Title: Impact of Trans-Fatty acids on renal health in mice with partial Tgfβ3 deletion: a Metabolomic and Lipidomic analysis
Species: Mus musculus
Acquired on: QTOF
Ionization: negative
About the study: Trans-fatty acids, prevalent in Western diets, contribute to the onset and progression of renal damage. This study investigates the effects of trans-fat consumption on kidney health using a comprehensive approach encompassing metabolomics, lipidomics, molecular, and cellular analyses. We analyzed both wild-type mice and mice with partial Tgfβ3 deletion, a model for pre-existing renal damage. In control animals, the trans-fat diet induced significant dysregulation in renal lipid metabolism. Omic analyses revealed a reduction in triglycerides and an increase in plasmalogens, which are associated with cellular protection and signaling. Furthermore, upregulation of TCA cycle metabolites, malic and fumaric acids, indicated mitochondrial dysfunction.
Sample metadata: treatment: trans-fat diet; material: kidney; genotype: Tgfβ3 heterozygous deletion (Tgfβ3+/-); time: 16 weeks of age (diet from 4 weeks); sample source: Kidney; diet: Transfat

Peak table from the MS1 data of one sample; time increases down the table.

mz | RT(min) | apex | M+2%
762.547 | 16.48 | 1.8e3 | -
938.500 | 16.48 | 1.5e3 | -
128.932 | 16.48 | 1.3e3 | -
992.576 | 16.48 | 1.0e3 | -
977.523 | 16.48 | 9.9e2 | -
738.560 | 16.49 | 2.9e3 | -
862.529 | 16.49 | 1.5e3 | -
846.666 | 16.51 | 3.3e3 | -
946.588 | 16.51 | 2.8e3 | -
956.515 | 16.51 | 9.6e2 | -
129.936 | 16.53 | 1.0e3 | -
1000.510 | 16.53 | 1.0e3 | -
761.491 | 16.54 | 1.9e3 | -
954.509 | 16.54 | 1.7e3 | -
937.477 | 16.54 | 1.6e3 | 58
872.474 | 16.54 | 1.3e3 | -
871.569 | 16.54 | 1.3e3 | -
895.468 | 16.56 | 4.1e3 | -
963.459 | 16.56 | 1.6e3 | -
899.481 | 16.56 | 1.1e3 | -
795.550 | 16.58 | 1.9e3 | -
912.530 | 16.58 | 1.4e3 | -
948.495 | 16.58 | 1.1e3 | -
964.462 | 16.59 | 2.1e3 | 51
881.501 | 16.59 | 1.7e3 | -
882.493 | 16.59 | 1.0e3 | -
858.525 | 16.61 | 2.0e3 | -
842.668 | 16.61 | 1.2e3 | -
864.526 | 16.61 | 1.1e3 | -
913.516 | 16.63 | 1.2e3 | -
955.512 | 16.63 | 1.1e3 | -
110.980 | 16.64 | 1.6e3 | -
1032.450 | 16.64 | 1.3e3 | -
852.654 | 16.64 | 1.3e3 | -
166.994 | 16.64 | 1.1e3 | -
137.899 | 16.64 | 9.8e2 | -
836.475 | 16.66 | 1.6e3 | -
949.595 | 16.66 | 1.4e3 | -
990.709 | 16.68 | 2.1e3 | -
703.475 | 16.69 | 1.1e3 | -
